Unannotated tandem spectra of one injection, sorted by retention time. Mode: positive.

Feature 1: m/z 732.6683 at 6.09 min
"mz","Intensity"
"730.2167","19"
"549.4872","4"
"496.3388","7"
"476.3128","4"
"185.1676","6"
"185.0651","9"
"184.9672","5"
"184.8566","9"
"184.0722","100"
"124.9995","12"
"86.0977","5"

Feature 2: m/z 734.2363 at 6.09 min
"mz","Intensity"
"732.2134","3"
"186.0777","13"
"185.0759","36"
"184.0728","100"
"124.9996","5"

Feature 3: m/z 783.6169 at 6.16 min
"mz","Intensity"
"781.0734","12"
"185.0759","41"
"184.0732","100"
"125.0003","8"

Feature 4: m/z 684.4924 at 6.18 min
"mz","Intensity"
"684.4958","100"
"666.4797","2"
"543.4761","9"
"522.5283","1"
"504.5246","1"
"504.4961","4"
"486.3013","5"
"363.2890","37"
"350.2401","3"
"349.2736","1"
"322.2145","16"
"282.2835","2"
"273.2563","2"
"271.2331","1"
"266.2765","3"
"265.2715","6"
"264.2649","3"
"205.1913","2"

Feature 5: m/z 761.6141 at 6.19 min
"mz","Intensity"
"759.1445","6"
"620.5308","4"
"187.0801","5"
"186.0771","36"
"185.0758","47"
"184.0727","100"
"124.9990","3"

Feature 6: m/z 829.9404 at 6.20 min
"mz","Intensity"
"811.5868","34"
"771.6066","5"
"771.5673","5"
"746.5718","40"
"746.5482","26"
"647.4946","23"
"185.0803","8"
"184.0721","100"

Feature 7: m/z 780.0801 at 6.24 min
"mz","Intensity"
"778.0364","8"
"760.5943","9"
"759.5817","25"
"758.5685","87"
"734.5722","5"
"733.5292","4"
"721.5535","6"
"721.4776","100"
"639.5256","8"
"597.4876","88"
"591.5327","22"
"575.5053","26"
"184.0733","37"
"146.9814","9"

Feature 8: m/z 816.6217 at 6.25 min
"mz","Intensity"
"758.5699","100"
"675.5248","16"
"631.5582","16"
"184.0741","13"

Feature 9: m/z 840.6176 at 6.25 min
"mz","Intensity"
"782.5707","53"
"699.5320","100"
"655.5596","52"
"654.5547","6"
"653.5503","3"
"413.3047","4"
"184.0725","6"

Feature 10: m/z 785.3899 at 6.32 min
"mz","Intensity"
"783.0814","13"
"185.0750","41"
"184.0722","100"
"124.9996","7"

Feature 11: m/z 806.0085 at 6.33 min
"mz","Intensity"
"785.5535","3"
"784.5971","7"
"748.5948","3"
"748.5540","8"
"747.5724","100"
"747.4878","31"
"746.5800","7"
"650.5322","5"
"650.5081","4"
"623.5015","23"
"601.5129","7"
"184.0723","36"
"146.9788","3"

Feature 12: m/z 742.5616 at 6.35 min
"mz","Intensity"
"601.5090","100"
"600.5079","19"
"599.5035","12"
"315.2795","4"
"314.2774","7"
"313.2737","5"

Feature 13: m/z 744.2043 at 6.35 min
"mz","Intensity"
"603.5196","100"
"602.5167","75"
"601.5135","56"
"600.5090","19"
"599.5065","5"
"575.5032","24"
"549.4868","12"
"316.2816","5"
"315.2754","5"
"314.2802","10"
"313.2707","14"
"184.0738","54"

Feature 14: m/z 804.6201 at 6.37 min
"mz","Intensity"
"746.5685","100"
"649.5176","12"
"184.0729","18"

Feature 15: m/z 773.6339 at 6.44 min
"mz","Intensity"
"771.1160","9"
"185.0761","37"
"184.0732","100"
"124.9998","6"

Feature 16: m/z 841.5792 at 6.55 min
"mz","Intensity"
"841.5776","89"
"781.4959","3"
"656.5693","100"
"655.5547","10"
"613.5169","3"

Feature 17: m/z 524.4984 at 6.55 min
"mz","Intensity"
"506.4922","100"
"488.4753","8"
"476.4781","3"
"268.2625","9"
"264.2633","3"
"250.2538","65"
"238.2545","7"

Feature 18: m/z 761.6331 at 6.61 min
"mz","Intensity"
"759.1588","24"
"578.5221","4"
"497.3428","5"
"496.3404","4"
"185.0744","44"
"184.9633","6"
"184.8568","8"
"184.0725","100"
"124.9997","11"
"86.0976","5"

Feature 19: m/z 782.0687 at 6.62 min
"mz","Intensity"
"762.5953","46"
"761.5889","100"
"760.5825","82"
"723.5175","9"
"723.4849","19"
"599.4993","16"
"577.5184","8"
"185.0751","5"
"184.0728","37"

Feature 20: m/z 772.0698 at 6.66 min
"mz","Intensity"
"772.0709","17"
"761.5861","72"
"760.5840","83"
"724.4911","9"
"723.4944","12"
"630.5436","11"
"628.5476","4"
"600.5059","4"
"600.4850","4"
"599.5032","10"
"593.5117","3"
"575.5043","16"
"504.3411","4"
"339.2910","7"
"311.2546","6"
"184.0735","100"
"146.9825","3"

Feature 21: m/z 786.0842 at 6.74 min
"mz","Intensity"
"784.0909","16"
"522.3552","8"
"504.3451","5"
"184.0731","100"
"125.0004","9"
"86.0981","4"

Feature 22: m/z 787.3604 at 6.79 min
"mz","Intensity"
"785.0910","15"
"523.3580","4"
"185.0752","35"
"184.9623","3"
"184.0728","100"
"125.0000","9"
"86.0976","4"

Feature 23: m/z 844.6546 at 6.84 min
"mz","Intensity"
"844.6505","25"
"786.5991","100"
"184.0718","11"

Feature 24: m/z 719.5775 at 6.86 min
"mz","Intensity"
"578.5226","100"
"577.5198","11"

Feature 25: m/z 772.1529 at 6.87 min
"mz","Intensity"
"631.5466","68"
"630.5427","100"
"629.5399","42"
"628.5351","21"
"627.5410","3"
"603.5305","13"
"342.3006","5"
"341.2945","6"
"340.2940","8"
"339.2905","6"
"184.0733","23"

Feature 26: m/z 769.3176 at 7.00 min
"mz","Intensity"
"628.5369","100"
"627.5344","38"
"342.3094","14"
"341.3056","16"

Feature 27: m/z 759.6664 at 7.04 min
"mz","Intensity"
"757.2156","3"
"741.6247","7"
"618.5453","28"
"617.5400","4"
"616.5356","6"
"184.0730","100"
"124.9991","3"

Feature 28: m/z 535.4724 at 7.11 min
"mz","Intensity"
"517.5174","28"
"505.5178","7"
"283.2823","13"
"282.2781","14"
"265.2721","100"
"264.2691","95"
"253.2731","8"
"252.2682","9"

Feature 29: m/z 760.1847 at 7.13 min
"mz","Intensity"
"619.5568","19"
"618.5480","12"
"185.0764","6"
"184.0738","100"

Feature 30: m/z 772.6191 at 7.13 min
"mz","Intensity"
"631.5554","100"
"630.5516","15"
"629.5467","11"
"184.0727","8"

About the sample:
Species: Homo sapiens
Sample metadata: treatment: oleic acid 200 uM; method: positive mode QTOF lipidomics; genotype: empty vector control; time: 24 h; material: cultured hepatoma cells; strain: HuH-7 Lok; medium: delipidated serum DMEM
Project: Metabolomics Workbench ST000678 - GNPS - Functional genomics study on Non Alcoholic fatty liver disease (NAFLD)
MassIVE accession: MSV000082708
